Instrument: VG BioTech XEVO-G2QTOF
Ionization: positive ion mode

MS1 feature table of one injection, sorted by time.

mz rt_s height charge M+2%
138.055 134 3.7e2 - -
362.150 134 6.2e2 - -
467.056 134 3.8e2 - -
171.065 135 5.1e2 - -
308.094 135 4.1e2 - -
167.072 135 5.6e2 - -
373.113 135 9.5e2 - -
181.050 135 6.3e2 - -
164.585 135 4.5e2 - -
411.076 135 3.9e2 - -
202.951 135 3.9e2 - -
327.106 135 4.6e2 - -
141.959 135 4.7e2 - -
290.084 135 4.0e2 - -
279.097 135 3.7e2 - -
167.070 135 5.9e2 - -
337.092 135 5.2e2 - -
305.075 136 5.6e2 1 -
308.087 136 3.6e2 - -
181.053 136 3.6e2 - -
276.106 136 4.1e2 - -
147.066 136 4.6e2 - -
149.061 136 4.9e2 - -
361.132 136 4.7e2 - -
121.084 136 4.1e2 - -
308.096 136 7.3e2 - -
341.090 136 3.6e2 - -
309.099 137 3.7e2 - -
131.048 137 4.1e2 - -
167.089 137 1.0e3 - -
542.222 137 6.5e2 1 -
135.568 137 5.0e2 - -
128.951 137 5.9e2 - -
169.976 137 4.5e2 - -
427.206 137 3.8e2 - -
137.059 138 5.2e2 - -
165.058 138 4.6e2 - -
130.966 138 7.2e2 - -
198.082 138 5.0e2 - -
165.053 138 5.0e2 - -
271.071 138 5.6e2 - -
181.085 138 4.6e2 - -
141.960 139 3.8e2 - -
361.136 139 5.9e2 - -
323.088 139 4.4e2 - -
355.100 139 3.7e2 - -
290.085 139 9.0e2 - -
157.076 139 6.2e2 - -
156.065 140 4.7e2 - -
271.075 140 4.9e2 - -
175.087 140 4.8e2 - -
323.080 140 4.5e2 - -
138.055 140 4.4e2 - -
158.074 140 3.8e2 - -
210.111 140 3.8e2 - -
202.951 140 5.5e2 - -
271.071 140 4.3e2 - -
305.078 141 6.4e2 - -
188.032 141 5.6e2 - -
227.103 141 4.2e2 - -
290.083 141 7.0e2 - -
188.036 141 7.2e2 - -
483.196 141 1.0e3 - -
337.139 141 3.6e2 - -
182.081 142 9.2e2 - -
227.102 142 7.7e2 - -
305.074 142 3.8e2 - -
384.114 142 5.4e2 - -
308.099 143 7.5e2 - -
169.979 143 4.2e2 - -
221.092 143 5.4e2 - -
385.112 143 9.2e2 1 -
158.115 143 4.1e2 - -
385.117 143 9.4e2 1 -
320.168 143 3.7e2 - -
245.090 143 4.7e2 - -
355.103 144 5.5e2 1 -
240.159 144 4.2e2 - -
186.956 144 3.8e2 - -
371.076 144 6.6e2 - -
153.053 144 3.8e2 - -
338.178 144 5.0e2 - -
331.078 144 4.2e2 - -
245.098 144 3.6e2 - -
139.038 144 1.0e3 - -
373.113 144 5.6e2 - -
147.045 144 3.8e2 - -
371.093 144 6.3e2 - -
193.070 144 5.0e2 - -
157.049 144 3.6e2 - -
202.107 145 7.8e2 1 -
224.127 145 3.7e2 - -
221.120 145 9.1e2 - -
156.065 145 4.9e2 - -
371.099 145 4.4e2 - -
138.055 145 9.8e2 1 -
250.129 145 5.9e2 - -
213.077 145 4.9e2 - -
211.099 146 5.2e2 - -
253.146 146 5.9e2 - -
164.071 146 5.1e2 - -
517.152 146 7.5e2 - -
307.093 146 5.6e2 - -
202.951 147 4.1e2 - -
337.150 147 3.8e2 - -
155.034 147 1.0e3 1 -
249.125 147 7.9e2 - -
213.079 147 3.9e2 - -
193.067 147 4.8e2 - -
517.156 147 6.4e2 - -
193.071 147 9.4e2 - -
167.071 147 5.1e2 - -
517.138 147 4.2e2 - -
153.056 148 4.2e2 - -
111.044 148 4.6e2 - -
373.118 148 5.0e2 - -
175.059 148 5.9e2 - -
370.090 148 3.8e2 - -
371.096 148 7.0e2 - -
365.122 148 4.1e2 - -
327.108 148 1.0e3 - -
353.082 148 3.7e2 - -
135.044 148 6.5e2 - -
337.098 149 8.8e2 - -
157.049 149 7.5e2 - -
373.126 149 3.7e2 - -
181.050 149 7.6e2 - -
396.128 149 6.2e2 - -
353.088 149 6.1e2 - -
372.222 149 4.9e2 - -
129.055 149 4.1e2 - -
309.096 149 3.8e2 - -
151.038 149 4.2e2 - -
220.119 149 3.9e2 - -
179.035 149 7.3e2 - -
370.096 149 4.6e2 - -
225.076 149 4.0e2 - -
179.033 150 6.7e2 - -
211.097 150 5.8e2 - -
111.020 150 4.1e2 - -
396.135 150 4.4e2 - -
517.130 151 3.8e2 - -
169.049 151 4.2e2 - -
128.950 151 5.0e2 - -
337.099 152 4.6e2 - -
353.085 152 3.7e2 - -
195.063 152 4.0e2 - -
154.086 152 5.5e2 - -
186.956 153 3.9e2 - -
195.065 153 9.0e2 - -
207.048 153 7.5e2 - -
212.068 153 4.0e2 - -
209.153 153 4.6e2 - -
202.953 154 4.3e2 - -
281.100 154 1.0e3 - -
213.076 154 4.4e2 - -
209.156 154 4.2e2 - -
154.088 154 3.6e2 - -
319.140 154 3.6e2 - -
135.102 154 9.1e2 - -
195.067 155 4.7e2 - -
517.138 155 6.6e2 - -
179.034 155 7.7e2 - -
456.721 155 3.9e2 2 -
139.038 156 3.6e2 - -
135.104 156 3.7e2 - -
342.208 156 5.0e2 - -
692.201 158 4.3e2 - -
723.184 158 3.9e2 - -
206.049 159 4.9e2 - -
705.178 159 1.0e3 1 -
404.229 159 6.2e2 - -
736.161 159 5.6e2 - -
205.127 159 4.1e2 - -
726.224 159 3.7e2 - -
803.136 159 8.8e2 1 -
747.156 159 5.2e2 - -
735.658 159 5.6e2 2 -
243.142 159 5.8e2 - -
1416.388 160 4.7e2 - -
643.154 160 5.1e2 - -
1415.357 160 5.7e2 - -
723.175 160 4.1e2 - -
726.237 160 3.7e2 - -
205.122 160 1.1e3 1 -
167.070 160 6.8e2 - -
500.135 160 5.0e2 - -
224.129 160 6.9e2 - -
323.052 160 5.2e2 - -
181.052 160 3.8e2 - -
224.133 160 7.5e2 - -
165.091 160 5.5e2 - -
1417.354 160 4.7e2 - -
726.218 160 4.6e2 - -
495.232 160 4.3e2 - -
385.188 160 3.8e2 - -
724.204 160 3.8e2 - -
871.238 160 3.6e2 1 -
1417.403 161 7.9e2 - -
183.065 161 7.2e2 - -
